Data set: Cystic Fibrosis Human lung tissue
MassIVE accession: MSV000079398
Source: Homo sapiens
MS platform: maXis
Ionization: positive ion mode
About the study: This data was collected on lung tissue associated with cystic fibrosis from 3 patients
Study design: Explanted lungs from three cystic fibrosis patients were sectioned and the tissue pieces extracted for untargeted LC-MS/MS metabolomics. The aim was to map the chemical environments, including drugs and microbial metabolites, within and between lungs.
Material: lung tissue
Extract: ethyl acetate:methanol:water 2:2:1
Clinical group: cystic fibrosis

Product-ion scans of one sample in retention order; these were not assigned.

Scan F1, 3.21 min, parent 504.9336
#	m/z	intensità
1	504.9328	1000
2	493.5840	155
3	325.1830	149
4	479.5792	141
5	183.1484	117
6	479.9158	112
7	240.0956	109
8	466.9212	105
9	129.1045	103
10	499.2592	103
11	221.1305	101
12	211.1406	97
13	499.9314	92
14	258.1407	89

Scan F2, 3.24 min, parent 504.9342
#	m/z	intensità
1	504.9347	1000
2	499.2542	285
3	221.1267	178
4	212.1001	150
5	499.5927	149
6	467.2584	146
7	129.1003	143
8	325.1837	141
9	493.5722	131
10	216.1366	117
11	466.9274	115
12	479.9217	114
13	493.9120	107
14	183.1451	104

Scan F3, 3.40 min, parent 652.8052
#	m/z	intensità
1	652.8065	1000
2	129.1025	357
3	226.1189	198
4	276.1541	164
5	544.2059	120
6	244.1282	97
7	389.2379	82
8	213.0890	82
9	415.1634	62
10	258.1442	60
11	545.2101	54
12	130.0892	51
13	585.2462	45
14	344.1253	44

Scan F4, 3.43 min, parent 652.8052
#	m/z	intensità
1	652.8038	1000
2	129.1025	307
3	226.1195	177
4	258.1421	139
5	213.0885	108
6	544.2034	90
7	344.1305	84
8	147.1155	82
9	276.1553	76
10	244.1277	64
11	589.3114	57
12	415.1683	56
13	545.2000	54
14	629.3062	54

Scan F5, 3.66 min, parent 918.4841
#	m/z	intensità
1	413.1649	1000
2	909.4805	873
3	431.1757	485
4	215.1351	407
5	342.1282	362
6	909.9734	358
7	240.1377	336
8	670.3037	321

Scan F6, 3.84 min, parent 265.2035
#	m/z	intensità
1	265.2036	1000
2	244.1795	478
3	198.1554	181
4	235.1744	176
5	207.1622	70
6	206.1721	55
7	256.1981	35
8	205.1613	25
9	245.1837	23
10	214.1679	20
11	199.1558	20
12	171.1161	18
13	161.1323	17
14	110.0967	16

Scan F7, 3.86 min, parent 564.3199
#	m/z	intensità
1	129.1013	1000
2	213.0865	346
3	240.1339	345
4	244.1286	329
5	262.1399	286
6	547.3336	252
7	147.1110	246
8	226.1173	231
9	409.2062	190
10	344.1268	162
11	405.2089	155
12	104.0519	152
13	102.0533	151
14	373.1721	145

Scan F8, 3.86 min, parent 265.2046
#	m/z	intensità
1	265.2045	1000
2	244.1805	594
3	198.1557	159
4	235.1742	151
5	207.1609	70
6	206.1710	59
7	256.1972	38
8	245.1827	31
9	214.1685	28
10	215.1756	24
11	112.1124	19
12	171.1176	17
13	173.1327	16
14	205.1622	16

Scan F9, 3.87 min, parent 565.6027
#	m/z	intensità
1	565.6019	1000
2	129.1022	168
3	213.0854	81
4	226.1181	70
5	240.1331	69
6	344.1284	55
7	185.0932	43
8	409.2080	42
9	102.0539	41
10	547.3320	37
11	262.1390	33
12	209.0919	33
13	243.1328	31
14	130.1056	31

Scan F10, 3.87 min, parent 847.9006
#	m/z	intensità
1	847.9028	1000
2	129.1025	367
3	409.2079	206
4	244.1284	169
5	355.1591	145
6	226.1166	140
7	262.1386	123
8	726.8452	95
9	373.1677	83
10	774.8414	73
11	726.3790	68
12	130.1046	66
13	725.8553	66
14	838.8832	65

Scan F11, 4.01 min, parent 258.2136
#	m/z	intensità
1	258.2135	1000
2	249.2096	46
3	100.1115	35
4	98.0974	27
5	147.1168	25
6	253.1866	17
7	159.1148	15
8	133.0964	15
9	107.0834	14
10	124.1082	13
11	197.1249	12

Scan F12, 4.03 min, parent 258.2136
#	m/z	intensità
1	258.2138	1000
2	100.1130	93
3	167.0872	34
4	98.0988	33
5	119.0843	29
6	213.1646	20
7	173.1362	18
8	249.2039	18
9	161.1305	18
10	147.1144	17
11	105.0714	16
12	253.1969	15
13	145.0983	15
14	185.1288	13

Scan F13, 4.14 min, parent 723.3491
#	m/z	intensità
1	129.1022	1000
2	226.1167	480
3	544.2090	467
4	294.1792	419
5	240.1337	378
6	244.1317	303
7	657.2862	233
8	213.0849	227
9	355.1588	204
10	373.1703	195
11	237.1211	184
12	344.1255	165
13	265.1153	154
14	415.1629	154

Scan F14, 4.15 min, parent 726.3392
#	m/z	intensità
1	726.3398	1000
2	129.1018	325
3	226.1196	141
4	240.1340	116
5	544.2063	115
6	244.1287	86
7	294.1797	81
8	344.1240	46
9	545.2076	43
10	629.3023	35
11	332.1274	32
12	657.2906	30
13	337.1449	28
14	209.0892	27

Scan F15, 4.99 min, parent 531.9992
#	m/z	intensità
1	143.0820	1000
2	518.1675	238
3	160.0435	192
4	302.1157	90
5	359.1331	75
6	115.0503	45
7	348.1008	37
8	132.0441	35
9	274.1206	22

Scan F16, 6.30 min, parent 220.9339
#	m/z	intensità
1	149.0241	1000
2	177.0545	135
3	121.0273	118
4	150.0255	29

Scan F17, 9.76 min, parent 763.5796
#	m/z	intensità
1	184.0733	1000
2	760.5746	184
3	185.0767	138
4	759.5663	103
5	761.5775	84
6	124.9991	48
7	186.0748	40

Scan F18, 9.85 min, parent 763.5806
#	m/z	intensità
1	184.0728	1000
2	760.5758	207
3	759.5667	184
4	185.0751	119
5	761.5775	115
6	124.9983	34
7	186.0778	24

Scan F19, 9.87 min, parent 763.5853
#	m/z	intensità
1	184.0731	1000
2	760.5789	211
3	759.5740	184
4	761.5895	115
5	185.0775	105
6	124.9995	50
7	186.0797	32

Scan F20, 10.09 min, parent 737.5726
#	m/z	intensità
1	184.0723	1000
2	734.5630	257
3	735.5692	220
4	733.5506	188
5	185.0759	152
6	125.0005	56
7	186.0770	55

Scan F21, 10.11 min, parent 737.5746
#	m/z	intensità
1	184.0732	1000
2	734.5615	317
3	735.5668	148
4	733.5524	131
5	185.0761	106
6	186.0795	93
7	124.9980	59
8	737.5654	37

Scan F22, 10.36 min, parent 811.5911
#	m/z	intensità
1	184.0733	1000
2	808.5770	524
3	809.5869	417
4	146.9796	223
5	807.5571	205
6	125.0002	112
7	185.0740	96
8	625.5047	71
9	603.5308	58
10	811.5976	53
11	627.5235	35
12	748.4893	30
13	749.5121	30
14	626.5268	27

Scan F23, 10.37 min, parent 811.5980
#	m/z	intensità
1	184.0727	1000
2	808.5817	596
3	809.5863	365
4	807.5656	203
5	146.9821	94
6	811.6049	65
7	627.5333	48
8	185.0747	47
9	98.9849	36
10	749.4929	36
11	207.9960	34
12	604.5413	33
13	603.5308	32
14	624.4985	26

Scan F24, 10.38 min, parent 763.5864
#	m/z	intensità
1	184.0738	1000
2	760.5785	202
3	759.5710	152
4	185.0754	113
5	761.5837	83
6	186.0778	30
7	125.0001	27

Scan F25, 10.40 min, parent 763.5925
#	m/z	intensità
1	184.0737	1000
2	760.5804	200
3	759.5711	155
4	185.0766	119
5	761.5867	83
6	125.0012	56
7	186.0768	25

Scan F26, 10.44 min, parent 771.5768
#	m/z	intensità
1	184.0728	1000
2	767.5723	256
3	768.5635	190
4	185.0765	125
5	628.5423	116
6	627.5363	107
7	769.5652	103
8	186.0811	91
9	754.5289	79
10	341.3054	74
11	759.5781	67
12	146.9818	56
13	758.5670	52
14	629.5421	50

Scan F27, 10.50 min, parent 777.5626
#	m/z	intensità
1	146.9822	1000
2	575.5029	490
3	597.4817	429
4	184.0710	385
5	721.4814	350
6	441.2299	155
7	576.4958	153
8	598.4804	143
9	722.4734	143
10	385.2684	128
11	774.6084	120
12	137.1347	103
13	239.2351	83
14	465.2379	80

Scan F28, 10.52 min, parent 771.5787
#	m/z	intensità
1	184.0734	1000
2	767.5813	296
3	768.5786	287
4	185.0768	246
5	627.5341	234
6	769.5557	159
7	628.5397	144
8	146.9802	75
9	758.5666	72
10	341.3042	46
11	186.0775	45

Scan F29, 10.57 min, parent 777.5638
#	m/z	intensità
1	146.9819	1000
2	597.4813	333
3	575.5004	236
4	721.4847	139
5	184.0736	129
6	239.2323	129
7	576.5032	110
8	415.2157	84
9	465.2381	81
10	121.1037	78
11	598.4914	52
12	478.3127	50

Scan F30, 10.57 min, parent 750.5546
#	m/z	intensità
1	184.0739	1000
2	748.5878	512
3	571.4791	382
4	146.9844	360
5	609.5124	189
6	135.1189	184
7	549.4823	173
8	695.4536	160
9	747.5696	143
